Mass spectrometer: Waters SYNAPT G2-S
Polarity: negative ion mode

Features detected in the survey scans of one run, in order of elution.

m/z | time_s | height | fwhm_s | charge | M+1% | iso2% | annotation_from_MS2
153.092 | 152 | 2.8e3 | 21 | - | - | - |
379.179 | 157 | 8.6e4 | 24 | - | - | - |
242.013 | 157 | 4.6e4 | 12 | - | - | - | C9H8NO5S-
259.028 | 157 | 3.9e4 | 17 | - | - | - |
257.012 | 157 | 1.4e4 | 13 | - | - | - |
429.212 | 157 | 1.2e4 | 17 | - | - | - |
417.175 | 157 | 9.3e3 | 17 | - | - | - |
335.152 | 157 | 6.8e3 | 29 | - | - | - |
261.134 | 157 | 5.8e3 | 25 | - | - | - |
339.072 | 157 | 5.4e3 | 29 | - | - | - |
177.056 | 157 | 5.0e3 | 29 | - | - | - |
361.113 | 157 | 4.1e3 | 16 | - | - | - |
368.080 | 157 | 3.9e3 | 17 | - | - | - |
193.036 | 160 | 5.6e4 | 17 | - | - | - |
343.139 | 160 | 3.6e4 | 17 | - | - | - | C16H23O8-
175.025 | 160 | 2.7e4 | 24 | 1 | 8 | - |
201.113 | 160 | 1.8e4 | 17 | - | - | - |
215.093 | 160 | 1.3e4 | 17 | - | - | - |
199.098 | 160 | 8.8e3 | 17 | - | - | - |
447.222 | 160 | 7.1e3 | 29 | 1 | 26 | - |
131.036 | 160 | 5.6e3 | 25 | - | - | - |
130.088 | 160 | 5.6e3 | 13 | - | - | - |
441.140 | 160 | 4.9e3 | 25 | - | - | - |
345.155 | 165 | 1.1e6 | 17 | - | - | - | C16H25O8-
203.002 | 165 | 6.1e5 | 17 | - | - | - | C7H7O5S-
331.121 | 165 | 2.4e5 | 13 | - | - | - |
350.087 | 165 | 2.1e5 | 17 | 1 | 15 | - | C16H16NO8-
123.045 | 165 | 6.4e4 | 17 | - | - | - |
230.997 | 165 | 3.7e4 | 17 | - | - | - |
333.119 | 165 | 1.3e4 | 24 | - | - | - |
308.117 | 165 | 4.2e3 | 20 | - | - | - |
307.139 | 165 | 3.5e3 | 20 | - | - | - |
217.108 | 165 | 3.1e3 | 53 | - | - | - |
187.097 | 169 | 1.3e5 | 12 | - | - | - |
187.008 | 173 | 6.8e6 | 15 | 1 | 12 | 7 | C7H7O4S-
107.050 | 173 | 6.9e5 | 15 | 1 | 5 | - |
361.058 | 173 | 3.4e3 | 24 | - | - | - |
283.082 | 177 | 2.3e5 | 25 | - | - | - |
113.024 | 177 | 3.1e4 | 17 | - | - | - |
193.035 | 177 | 1.9e4 | 17 | - | - | - |
560.082 | 177 | 1.8e4 | 12 | - | - | - |
273.007 | 177 | 1.7e4 | 17 | - | - | - |
217.017 | 177 | 1.6e4 | 12 | - | - | - |
173.082 | 177 | 1.0e4 | 25 | - | - | - |
202.108 | 177 | 8.4e3 | 25 | - | - | - |
193.050 | 177 | 4.5e3 | 17 | - | - | - |
345.118 | 177 | 4.0e3 | 12 | - | - | - |
218.997 | 177 | 3.9e3 | 24 | - | - | - |
351.069 | 177 | 3.6e3 | 25 | - | - | - |
372.069 | 177 | 3.4e3 | 20 | - | - | - |
195.066 | 180 | 1.8e4 | 15 | - | - | - |
557.058 | 180 | 1.6e4 | 12 | - | - | - |
397.149 | 180 | 1.2e4 | 24 | - | - | - |
399.164 | 180 | 1.0e4 | 15 | - | - | - |
255.135 | 185 | 2.5e5 | 13 | - | - | - |
145.062 | 185 | 8.2e4 | 13 | - | - | - |
373.113 | 185 | 3.5e4 | 17 | - | - | - |
403.196 | 185 | 3.2e4 | 13 | 1 | 22 | - |
359.133 | 185 | 1.3e4 | 25 | - | - | - |
165.055 | 185 | 8.4e3 | 17 | - | - | - |
368.079 | 185 | 6.4e3 | 25 | - | - | - |
263.103 | 185 | 4.1e3 | 32 | 1 | 17 | - |
203.128 | 185 | 3.9e3 | 20 | - | - | - |
331.121 | 185 | 3.6e3 | 13 | - | - | - |
383.096 | 185 | 3.2e3 | 17 | - | - | - |
219.064 | 185 | 2.8e3 | 13 | - | - | - |
375.128 | 189 | 6.7e4 | 17 | 1 | 17 | - |
283.027 | 189 | 3.2e4 | 17 | - | - | - |
401.142 | 189 | 1.7e4 | 17 | - | - | - |
459.149 | 189 | 1.6e4 | 20 | - | - | - |
397.110 | 189 | 1.5e4 | 17 | - | - | - |
185.082 | 189 | 1.3e4 | 17 | - | - | - |
199.097 | 189 | 8.2e3 | 17 | - | - | - |
203.071 | 189 | 6.6e3 | 17 | - | - | - |
221.079 | 189 | 6.0e3 | 12 | - | - | - |
237.075 | 189 | 5.9e3 | 17 | - | - | - |
447.222 | 189 | 5.4e3 | 25 | - | - | - |
207.064 | 189 | 4.3e3 | 20 | - | - | - |
481.131 | 189 | 3.1e3 | 17 | - | - | - |
427.196 | 194 | 6.5e4 | 17 | 1 | 20 | - |
372.111 | 194 | 2.4e4 | 17 | - | - | - |
212.002 | 194 | 1.4e4 | 17 | - | - | - |
259.028 | 194 | 1.4e4 | 21 | - | - | - |
429.211 | 194 | 1.4e4 | 37 | 1 | 25 | - |
301.165 | 194 | 1.3e4 | 21 | - | - | - |
401.180 | 194 | 1.3e4 | 25 | 1 | 20 | - |
343.139 | 194 | 1.2e4 | 17 | 1 | 13 | - |
437.107 | 194 | 7.5e3 | 17 | - | - | - |
495.183 | 194 | 5.7e3 | 17 | 1 | 20 | - |
285.169 | 194 | 5.1e3 | 37 | - | - | - |
241.108 | 194 | 4.0e3 | 25 | 1 | 11 | - |
178.051 | 194 | 3.1e3 | 49 | - | - | - |
229.017 | 197 | 4.3e4 | 13 | - | - | - | C9H9O5S-
243.123 | 197 | 1.4e4 | 17 | 1 | 11 | - |
497.238 | 197 | 8.8e3 | 17 | 1 | 25 | - |
265.106 | 197 | 5.6e3 | 17 | - | - | - |
172.098 | 197 | 5.6e3 | 24 | - | - | - |
357.118 | 197 | 5.2e3 | 20 | - | - | - |
239.090 | 197 | 4.8e3 | 17 | - | - | - |
181.086 | 197 | 4.0e3 | 17 | - | - | - |
399.147 | 197 | 3.7e3 | 28 | - | - | - |
149.061 | 197 | 3.4e3 | 20 | - | - | - |
297.042 | 197 | 3.0e3 | 12 | - | - | - |
349.149 | 197 | 2.9e3 | 17 | - | - | - |
346.132 | 197 | 2.7e3 | 17 | - | - | - |
267.135 | 202 | 2.2e4 | 12 | 1 | 14 | - |
221.045 | 202 | 7.4e3 | 28 | - | - | - |
233.043 | 202 | 7.1e3 | 24 | - | - | - |
201.113 | 202 | 6.2e3 | 15 | - | - | - |
369.117 | 202 | 4.5e3 | 20 | - | - | - |
489.138 | 202 | 4.4e3 | 24 | - | - | - |
341.123 | 202 | 4.1e3 | 28 | - | - | - |
163.040 | 202 | 3.8e3 | 24 | - | - | - |
183.102 | 202 | 3.2e3 | 28 | - | - | - |
303.054 | 202 | 2.9e3 | 20 | - | - | - |
249.077 | 202 | 2.8e3 | 15 | - | - | - |
429.138 | 202 | 2.7e3 | 25 | - | - | - |
275.022 | 202 | 2.7e3 | 33 | - | - | - |
439.159 | 205 | 5.9e4 | 12 | 1 | 22 | - |
363.165 | 205 | 4.3e4 | 17 | - | - | - |
431.227 | 205 | 8.6e3 | 28 | 1 | 22 | - |
441.172 | 205 | 8.4e3 | 17 | 1 | 25 | - |
243.029 | 205 | 6.8e3 | 17 | - | - | - |
393.064 | 205 | 4.5e3 | 28 | - | - | - |
403.159 | 205 | 3.6e3 | 37 | 1 | 20 | - |
167.071 | 205 | 3.1e3 | 15 | - | - | - |
285.133 | 205 | 2.9e3 | 17 | - | - | - |
185.118 | 205 | 2.7e3 | 20 | - | - | - |
255.123 | 205 | 2.6e3 | 41 | - | - | - |
229.108 | 205 | 2.6e3 | 25 | - | - | - |
255.135 | 209 | 1.4e4 | 12 | - | - | - |
449.201 | 209 | 9.7e3 | 15 | 1 | 21 | - |
273.043 | 209 | 4.0e3 | 20 | - | - | - |
453.175 | 209 | 3.6e3 | 24 | - | - | - |
248.096 | 214 | 6.0e4 | 25 | - | - | - |
361.150 | 214 | 2.2e4 | 25 | 1 | 16 | - |
313.093 | 214 | 8.6e3 | 24 | - | - | - |
383.133 | 214 | 6.2e3 | 25 | 1 | 22 | - |
135.045 | 214 | 5.9e3 | 20 | - | - | - |
269.139 | 214 | 2.8e3 | 20 | - | - | - |
197.082 | 217 | 1.3e5 | 17 | - | - | - | C10H13O4-
219.064 | 217 | 6.3e4 | 17 | 1 | 10 | - |
153.092 | 217 | 3.5e4 | 17 | - | - | - |
425.181 | 217 | 9.3e3 | 17 | 1 | 29 | - |
141.092 | 217 | 4.6e3 | 21 | - | - | - |
405.119 | 217 | 4.1e3 | 21 | - | - | - |
385.149 | 217 | 3.6e3 | 28 | 1 | 24 | - |
179.071 | 217 | 3.4e3 | 28 | - | - | - |
287.051 | 217 | 3.3e3 | 21 | - | - | - |
331.121 | 217 | 2.9e3 | 24 | - | - | - |
387.201 | 222 | 2.6e4 | 13 | 1 | 15 | - |
273.007 | 222 | 7.5e3 | 17 | - | - | - |
265.107 | 222 | 5.9e3 | 13 | - | - | - |
269.150 | 222 | 5.1e3 | 28 | - | - | - |
207.064 | 222 | 5.1e3 | 21 | - | - | - |
309.043 | 222 | 4.4e3 | 25 | - | - | - |
455.189 | 222 | 3.3e3 | 17 | - | - | - |
347.170 | 222 | 2.7e3 | 20 | - | - | - |
257.150 | 225 | 1.2e5 | 25 | - | - | - |
243.124 | 225 | 1.3e4 | 13 | 1 | 13 | - |
145.062 | 225 | 3.6e3 | 17 | - | - | - |
383.171 | 230 | 1.2e4 | 12 | - | - | - |
401.180 | 230 | 8.2e3 | 15 | - | - | - |
193.036 | 230 | 6.3e3 | 32 | - | - | - |
193.051 | 230 | 5.0e3 | 20 | - | - | - |
231.124 | 230 | 4.0e3 | 15 | - | - | - |
343.139 | 230 | 4.0e3 | 15 | - | - | - |
222.974 | 230 | 4.0e3 | 15 | - | - | - |
271.155 | 230 | 2.7e3 | 15 | - | - | - |
385.168 | 234 | 5.0e4 | 24 | 1 | 21 | 6 |
459.150 | 234 | 4.6e4 | 12 | 1 | 21 | 5 |
199.007 | 234 | 3.9e4 | 12 | - | - | - |
481.132 | 234 | 1.7e4 | 12 | 1 | 23 | - |
283.118 | 234 | 8.0e3 | 17 | - | - | - |
447.223 | 234 | 5.6e3 | 17 | - | - | - |
239.129 | 234 | 3.7e3 | 25 | - | - | - |
229.018 | 237 | 1.8e4 | 12 | - | - | - | C9H9O5S-
445.204 | 237 | 6.2e3 | 15 | 1 | 26 | - |
263.091 | 237 | 4.5e3 | 15 | - | - | - |
245.140 | 237 | 4.4e3 | 24 | - | - | - |
289.165 | 237 | 4.1e3 | 20 | - | - | - |
335.135 | 237 | 4.0e3 | 12 | - | - | - |
197.119 | 237 | 3.9e3 | 15 | - | - | - |
229.144 | 237 | 2.9e3 | 20 | - | - | - |
377.145 | 237 | 2.8e3 | 20 | 1 | 27 | - |
395.115 | 237 | 2.7e3 | 15 | - | - | - |
201.023 | 237 | 2.6e3 | 15 | - | - | - |
217.018 | 242 | 8.9e4 | 13 | 1 | 8 | 4 | C8H9O5S-
359.134 | 242 | 3.7e4 | 13 | 1 | 16 | - |
183.103 | 242 | 2.5e4 | 17 | - | - | - |
175.025 | 242 | 2.1e4 | 17 | 1 | 7 | - |
390.221 | 242 | 1.4e4 | 13 | - | - | - |
273.044 | 242 | 8.2e3 | 12 | - | - | - |
137.061 | 242 | 7.8e3 | 20 | - | - | - |
363.165 | 242 | 6.5e3 | 17 | - | - | - |
403.196 | 242 | 6.0e3 | 17 | - | - | - |
197.082 | 242 | 5.6e3 | 17 | - | - | - |
555.243 | 242 | 5.0e3 | 28 | - | - | - |
387.075 | 242 | 4.6e3 | 17 | - | - | - |
427.121 | 242 | 4.1e3 | 20 | 1 | 20 | - |
457.134 | 242 | 4.0e3 | 20 | - | - | - |
457.205 | 242 | 2.6e3 | 13 | - | - | - |
425.144 | 246 | 8.7e4 | 13 | - | - | - | C20H25O10-
447.126 | 246 | 2.8e4 | 13 | - | - | - |
217.145 | 246 | 7.1e3 | 17 | - | - | - |
343.085 | 246 | 3.8e3 | 20 | - | - | - |
341.033 | 246 | 2.8e3 | 20 | - | - | - |
383.170 | 250 | 1.4e4 | 24 | - | - | - |
401.180 | 250 | 7.4e3 | 17 | - | - | - |
287.149 | 250 | 4.5e3 | 21 | - | - | - |
265.107 | 254 | 1.8e4 | 20 | - | - | - |
241.108 | 254 | 7.1e3 | 28 | 1 | 12 | - |
532.147 | 254 | 3.0e3 | 12 | - | - | - |
187.097 | 259 | 2.5e5 | 15 | 1 | 8 | - | C9H15O4-
209.079 | 259 | 8.7e4 | 15 | - | - | - | C9H14NaO4-
257.102 | 259 | 1.2e4 | 15 | - | - | - |
383.152 | 259 | 7.9e3 | 12 | - | - | - |
396.111 | 259 | 7.4e3 | 33 | 1 | 26 | - |
216.124 | 259 | 6.6e3 | 32 | - | - | - |
277.066 | 259 | 6.0e3 | 20 | - | - | - |
361.150 | 259 | 5.6e3 | 15 | - | - | - |
447.185 | 259 | 4.0e3 | 20 | 1 | 38 | - |
485.165 | 262 | 1.4e5 | 12 | 1 | 21 | - |
507.146 | 262 | 3.1e4 | 20 | - | - | - |
370.131 | 262 | 1.9e4 | 17 | 1 | 19 | - |
445.189 | 262 | 5.5e3 | 20 | - | - | - |
413.142 | 262 | 3.6e3 | 40 | - | - | - | C17H26NaO10-
227.128 | 262 | 3.3e3 | 17 | - | - | - |
425.143 | 262 | 3.3e3 | 12 | - | - | - |
403.195 | 262 | 2.7e3 | 25 | - | - | - |
389.090 | 266 | 3.0e4 | 12 | - | - | - |
427.195 | 266 | 1.1e4 | 15 | - | - | - |
401.180 | 266 | 5.0e3 | 15 | - | - | - |
387.183 | 266 | 3.2e3 | 12 | - | - | - |
433.206 | 266 | 3.0e3 | 15 | - | - | - |
174.956 | 266 | 2.7e3 | 93 | - | - | - |
431.191 | 266 | 2.6e3 | 20 | - | - | - |
243.123 | 270 | 1.1e4 | 20 | 1 | 16 | - |
309.043 | 270 | 9.1e3 | 28 | - | - | - |
373.149 | 270 | 7.5e3 | 17 | - | - | - |
449.201 | 270 | 5.9e3 | 40 | - | - | - |
455.190 | 270 | 5.8e3 | 12 | - | - | - |
153.092 | 270 | 5.2e3 | 17 | - | - | - |
507.206 | 270 | 4.1e3 | 12 | - | - | - |
377.180 | 270 | 4.1e3 | 20 | - | - | - |
495.222 | 274 | 3.4e4 | 12 | - | - | - |
337.137 | 274 | 1.8e4 | 17 | - | - | - | C14H22N2NaO6-
145.062 | 274 | 1.2e4 | 17 | - | - | - |
481.243 | 274 | 7.9e3 | 25 | 1 | 24 | - |
183.102 | 274 | 4.4e3 | 13 | - | - | - |
359.134 | 274 | 2.9e3 | 21 | - | - | - |
269.150 | 279 | 7.3e5 | 12 | 1 | 11 | 1 | C13H21N2O4-
713.297 | 279 | 1.8e5 | 13 | - | - | - |
201.022 | 279 | 1.8e4 | 13 | - | - | - |
361.149 | 279 | 1.1e4 | 32 | - | - | - |
231.033 | 279 | 9.1e3 | 12 | - | - | - |
385.167 | 279 | 9.1e3 | 24 | 1 | 20 | - |
199.097 | 279 | 4.2e3 | 17 | - | - | - |
375.164 | 279 | 4.2e3 | 17 | - | - | - |
285.080 | 279 | 3.8e3 | 17 | - | - | - |
411.200 | 279 | 3.3e3 | 17 | - | - | - |
389.144 | 279 | 2.9e3 | 25 | - | - | - |
334.132 | 279 | 2.8e3 | 17 | - | - | - |
345.155 | 282 | 2.4e6 | 13 | 1 | 15 | 2 |
691.315 | 282 | 3.9e5 | 13 | 1 | 30 | - |
405.175 | 282 | 2.0e5 | 17 | - | - | - |
413.141 | 282 | 5.0e4 | 13 | 1 | 19 | - | C17H26NaO10-
385.185 | 282 | 4.9e4 | 17 | 1 | 17 | - |
485.164 | 282 | 3.5e4 | 17 | - | - | - |
245.139 | 282 | 2.0e4 | 13 | - | - | - |
427.157 | 282 | 1.1e4 | 24 | 1 | 19 | - |
383.152 | 282 | 1.1e4 | 20 | 1 | 26 | 69 |
407.181 | 282 | 6.7e3 | 25 | - | - | - |
361.185 | 282 | 5.6e3 | 12 | - | - | - |
217.017 | 282 | 5.2e3 | 12 | - | - | - |
227.128 | 282 | 3.7e3 | 17 | - | - | - |
481.129 | 282 | 3.4e3 | 21 | - | - | - |
285.133 | 282 | 2.9e3 | 13 | - | - | - |
203.129 | 287 | 1.5e4 | 25 | - | - | - |
425.144 | 287 | 1.3e4 | 24 | - | - | - |
295.118 | 287 | 6.2e3 | 28 | - | - | - |
185.118 | 287 | 4.8e3 | 25 | - | - | - |
429.194 | 290 | 1.8e4 | 12 | - | - | - |
411.072 | 290 | 1.8e4 | 12 | - | - | - |
267.123 | 290 | 3.6e3 | 20 | - | - | - |
231.123 | 290 | 3.2e3 | 12 | - | - | - |
363.165 | 290 | 3.0e3 | 20 | 1 | 17 | - |
389.090 | 294 | 1.2e5 | 12 | 1 | 15 | - |
388.075 | 294 | 4.5e4 | 12 | - | - | - |
175.025 | 294 | 3.3e4 | 15 | 1 | 7 | - |
113.025 | 294 | 2.1e4 | 15 | - | - | - |
345.155 | 299 | 1.8e6 | 17 | 1 | 14 | 2 | C16H25O8-
413.141 | 299 | 6.4e4 | 17 | 1 | 16 | - |
481.129 | 299 | 4.7e3 | 17 | 1 | 24 | - |
444.072 | 299 | 4.6e3 | 25 | - | - | - |
433.205 | 299 | 4.4e3 | 20 | - | - | - |
381.136 | 302 | 1.1e4 | 13 | - | - | - |
398.127 | 302 | 1.1e4 | 20 | 1 | 22 | - |
283.118 | 302 | 2.7e3 | 17 | - | - | - |
137.097 | 302 | 2.6e3 | 25 | - | - | - |
229.017 | 307 | 4.8e4 | 16 | 1 | 10 | 4 | C9H9O5S-
387.201 | 307 | 1.1e4 | 16 | 1 | 20 | - |
543.279 | 307 | 9.9e3 | 13 | - | - | - |
149.061 | 307 | 7.5e3 | 25 | 1 | 7 | - |
481.243 | 307 | 2.8e3 | 23 | - | - | - |
385.186 | 310 | 7.0e4 | 13 | 1 | 18 | - |
425.180 | 310 | 5.3e4 | 16 | 1 | 21 | - |
243.124 | 310 | 3.8e4 | 15 | 1 | 13 | - | C12H19O5-
265.106 | 310 | 1.7e4 | 12 | - | - | - |
401.180 | 310 | 1.4e4 | 16 | - | - | - |
453.173 | 310 | 7.4e3 | 16 | - | - | - |
513.232 | 310 | 5.6e3 | 28 | - | - | - |
345.155 | 315 | 2.4e5 | 12 | 1 | 13 | - |
477.103 | 315 | 5.6e4 | 16 | 1 | 22 | - | C22H21O12-
413.142 | 315 | 1.9e4 | 15 | - | - | - |
499.084 | 315 | 1.4e4 | 28 | 1 | 20 | - |
199.134 | 315 | 1.1e4 | 15 | - | - | - |
273.171 | 315 | 1.0e4 | 15 | - | - | - |
455.154 | 315 | 8.3e3 | 15 | 1 | 25 | - |
263.129 | 315 | 6.3e3 | 15 | - | - | - |
361.150 | 315 | 5.3e3 | 15 | 1 | 21 | - |
185.118 | 315 | 4.5e3 | 15 | - | - | - |
433.206 | 315 | 3.7e3 | 15 | - | - | - |
301.071 | 315 | 3.1e3 | 23 | - | - | - |
431.190 | 315 | 3.0e3 | 15 | 1 | 28 | - |
479.227 | 319 | 8.9e3 | 12 | - | - | - |
413.163 | 319 | 6.5e3 | 15 | 1 | 24 | - |
413.217 | 319 | 3.2e3 | 25 | - | - | - |
306.991 | 322 | 4.4e3 | 15 | - | - | - |
285.043 | 322 | 3.5e3 | 20 | - | - | - |
405.176 | 330 | 4.5e3 | 20 | - | - | - |
174.956 | 330 | 3.5e3 | 60 | - | - | - |
228.038 | 330 | 3.3e3 | 16 | - | - | - |
199.098 | 335 | 2.9e4 | 16 | 1 | 9 | - |
221.079 | 335 | 1.6e4 | 16 | 1 | 9 | - |
271.191 | 335 | 1.3e4 | 20 | - | - | - |
409.186 | 335 | 1.2e4 | 20 | 1 | 23 | - |
445.189 | 335 | 1.0e4 | 13 | 1 | 30 | - |
203.129 | 335 | 6.3e3 | 13 | - | - | - |
155.108 | 335 | 6.1e3 | 37 | - | - | - |
185.118 | 335 | 2.8e3 | 20 | - | - | - |
112.986 | 335 | 2.6e3 | 45 | - | - | - |
473.144 | 339 | 8.8e4 | 12 | 1 | 22 | - |
539.248 | 339 | 4.9e3 | 12 | - | - | - |
439.159 | 343 | 3.3e5 | 20 | 1 | 18 | - |
461.141 | 343 | 6.6e4 | 12 | - | - | - |
339.107 | 343 | 7.9e3 | 20 | - | - | - |
243.123 | 343 | 3.8e3 | 15 | - | - | - |
449.201 | 343 | 3.7e3 | 37 | - | - | - |
213.022 | 347 | 9.6e3 | 12 | - | - | - | C9H9O4S-
377.181 | 347 | 8.9e3 | 17 | 1 | 20 | - |
401.144 | 347 | 4.2e3 | 25 | - | - | - |
347.170 | 350 | 4.5e4 | 12 | - | - | - |
383.169 | 350 | 3.3e4 | 15 | 1 | 18 | - |
481.242 | 350 | 1.0e4 | 20 | - | - | - |
415.156 | 350 | 4.9e3 | 24 | - | - | - |
471.196 | 350 | 4.4e3 | 20 | 1 | 29 | - |
451.156 | 350 | 3.8e3 | 20 | - | - | - |
269.149 | 355 | 9.6e4 | 33 | - | - | - | C13H21N2O4-
283.117 | 355 | 3.3e4 | 13 | - | - | - |
396.110 | 355 | 1.3e4 | 24 | - | - | - |
287.149 | 355 | 1.1e4 | 25 | - | - | - |
239.128 | 355 | 8.4e3 | 13 | - | - | - |
245.139 | 355 | 4.4e3 | 20 | - | - | - |
198.113 | 359 | 3.5e4 | 13 | - | - | - |
363.164 | 359 | 1.1e4 | 20 | - | - | - |
243.123 | 359 | 7.6e3 | 17 | - | - | - |
401.179 | 359 | 5.6e3 | 22 | - | - | - |
259.154 | 359 | 2.9e3 | 28 | - | - | - |
409.147 | 359 | 2.7e3 | 29 | - | - | - |
541.263 | 363 | 1.1e6 | 17 | 1 | 26 | 7 |
495.221 | 363 | 1.1e5 | 25 | - | - | - |
609.249 | 363 | 4.2e4 | 24 | 1 | 29 | - |
427.159 | 363 | 4.0e4 | 17 | - | - | - |
439.158 | 363 | 2.9e4 | 13 | 1 | 26 | - |
413.216 | 363 | 1.7e4 | 17 | 1 | 24 | - |
281.102 | 363 | 9.8e3 | 22 | - | - | - |
445.205 | 363 | 8.4e3 | 22 | 1 | 24 | - |
345.154 | 363 | 8.4e3 | 20 | - | - | - |
274.111 | 363 | 7.3e3 | 20 | - | - | - |
447.167 | 363 | 6.7e3 | 22 | - | - | - |
407.190 | 363 | 6.5e3 | 25 | - | - | - |
363.201 | 363 | 6.1e3 | 22 | - | - | - |
449.141 | 363 | 5.5e3 | 25 | - | - | - |
641.185 | 363 | 4.9e3 | 41 | - | - | - |
269.174 | 363 | 4.9e3 | 13 | - | - | - |
677.235 | 363 | 4.2e3 | 34 | - | - | - |
237.112 | 363 | 3.5e3 | 24 | - | - | - |
346.166 | 363 | 3.4e3 | 34 | - | - | - |
259.181 | 363 | 3.3e3 | 25 | - | - | - |
383.152 | 367 | 3.4e5 | 12 | 1 | 18 | 7 |
453.174 | 367 | 7.0e4 | 20 | 1 | 21 | - |
387.200 | 367 | 4.0e4 | 17 | - | - | - |
317.123 | 367 | 2.1e4 | 17 | 1 | 14 | 9 |
263.127 | 367 | 2.8e3 | 37 | - | - | - |
336.147 | 367 | 2.7e3 | 29 | - | - | - |
475.215 | 367 | 2.7e3 | 20 | 1 | 23 | - |
354.100 | 372 | 4.3e4 | 16 | - | - | - |
537.231 | 372 | 3.3e4 | 20 | 1 | 26 | - |
477.231 | 372 | 2.0e4 | 24 | 1 | 26 | - |
